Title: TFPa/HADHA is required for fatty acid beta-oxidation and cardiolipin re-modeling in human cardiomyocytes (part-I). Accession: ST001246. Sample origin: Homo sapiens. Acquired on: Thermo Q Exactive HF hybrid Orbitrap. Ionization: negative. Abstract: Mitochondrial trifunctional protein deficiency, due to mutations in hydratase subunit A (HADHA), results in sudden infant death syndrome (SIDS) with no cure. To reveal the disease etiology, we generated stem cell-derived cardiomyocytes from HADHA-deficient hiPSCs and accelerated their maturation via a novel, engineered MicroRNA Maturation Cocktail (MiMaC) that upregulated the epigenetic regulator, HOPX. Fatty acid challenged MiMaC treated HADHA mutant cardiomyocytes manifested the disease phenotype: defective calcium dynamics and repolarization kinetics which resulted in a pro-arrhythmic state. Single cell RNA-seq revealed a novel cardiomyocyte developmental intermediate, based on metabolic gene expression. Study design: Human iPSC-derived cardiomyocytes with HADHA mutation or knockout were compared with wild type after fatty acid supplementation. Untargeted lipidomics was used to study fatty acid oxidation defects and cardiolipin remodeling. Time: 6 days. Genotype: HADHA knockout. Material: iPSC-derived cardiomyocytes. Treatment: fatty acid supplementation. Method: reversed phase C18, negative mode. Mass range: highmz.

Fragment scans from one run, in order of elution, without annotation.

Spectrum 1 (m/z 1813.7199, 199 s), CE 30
mz_array <- c(91.899, 96.096, 100.677, 114.322, 207.661, 304.250, 555.328, 714.160, 929.350, 930.358, 1023.066)
intensity_array <- c(159, 154, 148, 160, 147, 1000, 165, 297, 259, 260, 196)

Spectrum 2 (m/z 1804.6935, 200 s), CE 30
mz_array <- c(95.388, 127.553, 215.815, 277.080, 304.254, 366.467, 373.152, 537.620, 714.232, 919.317, 920.328)
intensity_array <- c(137, 147, 174, 144, 1000, 158, 136, 134, 264, 180, 280)

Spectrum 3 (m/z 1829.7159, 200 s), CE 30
mz_array <- c(83.807, 111.034, 118.369, 130.599, 149.372, 163.780, 219.237, 304.258, 326.265, 543.763, 890.850, 1282.240)
intensity_array <- c(275, 294, 314, 322, 339, 321, 319, 1000, 318, 338, 367, 395)

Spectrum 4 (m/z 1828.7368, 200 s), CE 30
mz_array <- c(83.376, 111.693, 118.035, 123.757, 142.108, 200.534, 202.734, 203.705, 235.632, 304.245, 714.213, 943.374, 944.374, 984.710, 1072.006)
intensity_array <- c(123, 113, 116, 116, 112, 120, 107, 118, 117, 816, 154, 733, 1000, 135, 155)

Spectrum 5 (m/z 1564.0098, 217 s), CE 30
mz_array <- c(72.742, 81.904, 114.022, 273.737, 279.233, 280.236, 281.247, 303.233, 304.229, 627.691, 769.505, 770.503, 793.504, 836.830, 858.864)
intensity_array <- c(45, 34, 36, 36, 1000, 205, 76, 76, 86, 37, 164, 67, 76, 40, 39)

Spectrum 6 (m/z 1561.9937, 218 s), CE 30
mz_array <- c(85.107, 95.478, 111.395, 116.850, 127.778, 185.870, 205.234, 279.233, 304.226, 304.266, 551.150, 713.381, 769.506, 826.374, 1107.488)
intensity_array <- c(19, 20, 23, 25, 21, 21, 22, 1000, 73, 52, 25, 43, 186, 24, 21)

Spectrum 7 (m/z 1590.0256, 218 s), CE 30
mz_array <- c(94.402, 145.813, 152.994, 206.728, 279.234, 304.230, 304.271, 380.170, 819.518)
intensity_array <- c(132, 143, 139, 154, 1000, 464, 222, 160, 165)

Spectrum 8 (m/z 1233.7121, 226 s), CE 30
mz_array <- c(87.007, 209.980, 290.088, 304.229, 304.267, 312.071, 454.028, 755.124, 1151.697, 1173.679)
intensity_array <- c(1000, 185, 657, 391, 375, 897, 202, 232, 269, 953)

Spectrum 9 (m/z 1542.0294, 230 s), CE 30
mz_array <- c(77.230, 80.691, 114.335, 166.965, 228.466, 255.232, 279.232, 281.249, 303.234, 304.264, 745.505, 795.515, 1092.010, 1387.739, 1400.264)
intensity_array <- c(252, 205, 201, 265, 271, 519, 476, 1000, 373, 875, 483, 948, 308, 325, 262)

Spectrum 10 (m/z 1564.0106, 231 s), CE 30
mz_array <- c(80.456, 101.294, 128.094, 143.894, 144.589, 245.788, 253.219, 255.233, 279.232, 281.249, 303.232, 304.258, 419.453, 570.204, 711.076, 745.500, 1492.338)
intensity_array <- c(150, 147, 141, 142, 144, 175, 199, 341, 766, 1000, 302, 539, 171, 171, 229, 229, 168)

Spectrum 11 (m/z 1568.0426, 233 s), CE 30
mz_array <- c(82.426, 128.169, 211.449, 279.232, 280.237, 281.249, 282.253, 303.233, 304.246, 392.899, 613.064, 712.965, 771.516, 772.527)
intensity_array <- c(57, 62, 57, 507, 108, 1000, 95, 81, 370, 66, 60, 119, 116, 95)

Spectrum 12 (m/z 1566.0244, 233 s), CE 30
mz_array <- c(79.638, 152.994, 153.593, 279.233, 281.249, 302.547, 303.535, 304.240, 443.362, 713.429, 771.515)
intensity_array <- c(31, 33, 33, 921, 1000, 33, 44, 183, 36, 47, 362)

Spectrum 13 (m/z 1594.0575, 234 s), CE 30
mz_array <- c(125.125, 133.803, 211.354, 230.140, 279.234, 281.249, 304.252, 329.249, 350.237, 453.807, 712.790, 771.515, 821.534)
intensity_array <- c(81, 73, 76, 86, 509, 1000, 469, 105, 74, 71, 77, 136, 143)

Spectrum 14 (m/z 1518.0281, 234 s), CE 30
mz_array <- c(129.752, 132.702, 142.085, 195.108, 245.225, 255.234, 279.233, 281.250, 304.227, 304.263, 485.905, 687.485, 745.504, 771.527, 1012.612, 1205.036, 1334.650, 1502.991)
intensity_array <- c(121, 139, 136, 145, 133, 208, 1000, 609, 201, 284, 126, 142, 455, 168, 161, 171, 132, 135)

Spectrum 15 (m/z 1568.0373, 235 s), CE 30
mz_array <- c(109.973, 116.454, 190.122, 199.010, 279.232, 280.235, 281.248, 282.253, 303.233, 304.253, 330.326, 353.519, 626.658, 711.064, 771.518, 772.519, 795.529, 796.531)
intensity_array <- c(62, 62, 73, 66, 560, 117, 1000, 358, 231, 328, 63, 66, 71, 75, 120, 111, 94, 68)

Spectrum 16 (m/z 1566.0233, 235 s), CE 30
mz_array <- c(82.493, 101.875, 115.125, 205.557, 279.233, 281.249, 304.248, 349.186, 713.113, 771.519, 905.249, 1081.937)
intensity_array <- c(37, 39, 38, 37, 1000, 980, 235, 34, 48, 341, 40, 43)

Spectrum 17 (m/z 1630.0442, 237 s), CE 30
mz_array <- c(74.790, 78.958, 87.103, 99.571, 137.390, 161.022, 241.011, 255.233, 303.232, 304.264, 498.827, 713.778, 857.513)
intensity_array <- c(188, 175, 191, 172, 189, 175, 265, 361, 241, 737, 204, 279, 1000)

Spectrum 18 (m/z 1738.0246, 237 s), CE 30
mz_array <- c(78.958, 93.155, 155.277, 241.013, 255.234, 303.233, 304.239, 553.283, 714.010, 857.521, 877.226)
intensity_array <- c(219, 91, 96, 413, 693, 216, 573, 112, 223, 1000, 109)

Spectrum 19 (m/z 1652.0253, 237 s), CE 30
mz_array <- c(150.124, 235.967, 303.230, 304.266, 356.016, 439.633, 711.005, 857.519, 1469.036)
intensity_array <- c(153, 188, 221, 382, 168, 191, 200, 1000, 225)

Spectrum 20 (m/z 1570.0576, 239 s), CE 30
mz_array <- c(89.314, 90.104, 93.960, 123.562, 176.239, 258.720, 279.234, 304.240, 307.264, 462.153, 713.045)
intensity_array <- c(166, 170, 191, 166, 176, 161, 259, 1000, 237, 176, 242)

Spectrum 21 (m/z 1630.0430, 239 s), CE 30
mz_array <- c(71.512, 94.754, 123.351, 148.000, 304.249, 310.915, 415.991, 526.502, 857.510, 960.951)
intensity_array <- c(141, 145, 150, 162, 1000, 159, 154, 160, 861, 174)

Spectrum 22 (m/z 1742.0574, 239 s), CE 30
mz_array <- c(105.484, 139.943, 152.995, 211.924, 241.012, 255.233, 281.247, 303.235, 304.227, 304.264, 324.139, 541.701, 567.109, 660.831, 710.989, 857.514, 883.529, 1140.468)
intensity_array <- c(193, 198, 207, 205, 281, 764, 245, 241, 330, 636, 224, 197, 222, 196, 256, 1000, 954, 248)

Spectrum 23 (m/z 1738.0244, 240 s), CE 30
mz_array <- c(72.489, 172.573, 176.468, 241.009, 255.233, 304.229, 304.266, 406.868, 473.598, 517.944, 710.989, 857.516, 964.932, 1350.438)
intensity_array <- c(465, 459, 423, 548, 763, 1000, 925, 405, 484, 535, 562, 829, 484, 480)

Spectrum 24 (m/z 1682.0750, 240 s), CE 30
mz_array <- c(77.659, 78.958, 152.995, 241.011, 259.241, 281.248, 303.235, 304.263, 377.930, 417.242, 457.859, 579.295, 714.191, 883.535, 999.134)
intensity_array <- c(39, 52, 130, 318, 45, 332, 201, 213, 44, 59, 47, 60, 78, 1000, 42)

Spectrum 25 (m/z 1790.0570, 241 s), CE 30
mz_array <- c(78.958, 79.329, 191.780, 240.758, 241.011, 281.248, 296.785, 303.235, 304.232, 450.637, 597.318, 713.962, 883.533, 884.536)
intensity_array <- c(343, 171, 213, 179, 394, 1000, 189, 249, 966, 189, 187, 408, 965, 849)

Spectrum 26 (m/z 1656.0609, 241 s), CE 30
mz_array <- c(70.833, 78.958, 113.377, 139.328, 281.248, 304.245, 359.043, 433.700, 710.963, 884.528)
intensity_array <- c(187, 217, 209, 182, 323, 1000, 196, 203, 305, 272)

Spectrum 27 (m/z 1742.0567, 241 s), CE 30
mz_array <- c(79.399, 133.638, 184.099, 194.886, 241.012, 281.247, 303.234, 304.246, 468.359, 713.416, 857.516, 883.531, 1323.563)
intensity_array <- c(130, 128, 197, 138, 260, 218, 163, 1000, 131, 227, 521, 541, 155)

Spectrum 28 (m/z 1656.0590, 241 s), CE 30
mz_array <- c(77.041, 78.611, 90.158, 125.717, 167.072, 241.011, 281.249, 304.261, 363.818, 494.174, 579.512, 714.064, 883.532, 1204.304, 1302.323, 1481.065)
intensity_array <- c(199, 207, 197, 189, 238, 255, 403, 1000, 221, 231, 190, 360, 806, 209, 240, 209)

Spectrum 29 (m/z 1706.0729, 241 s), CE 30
mz_array <- c(78.958, 154.841, 184.847, 241.011, 281.249, 298.083, 303.232, 304.242, 306.153, 328.702, 710.962, 883.352, 883.534)
intensity_array <- c(86, 49, 57, 122, 339, 64, 236, 276, 51, 57, 83, 66, 1000)

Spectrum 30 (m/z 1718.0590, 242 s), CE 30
mz_array <- c(78.958, 96.968, 152.995, 223.001, 237.818, 241.011, 255.232, 279.233, 281.249, 303.232, 304.241, 417.240, 579.295, 713.813, 833.524, 883.534, 1160.952, 1625.561)
intensity_array <- c(300, 59, 158, 94, 48, 396, 317, 219, 481, 213, 276, 56, 85, 94, 796, 1000, 47, 52)
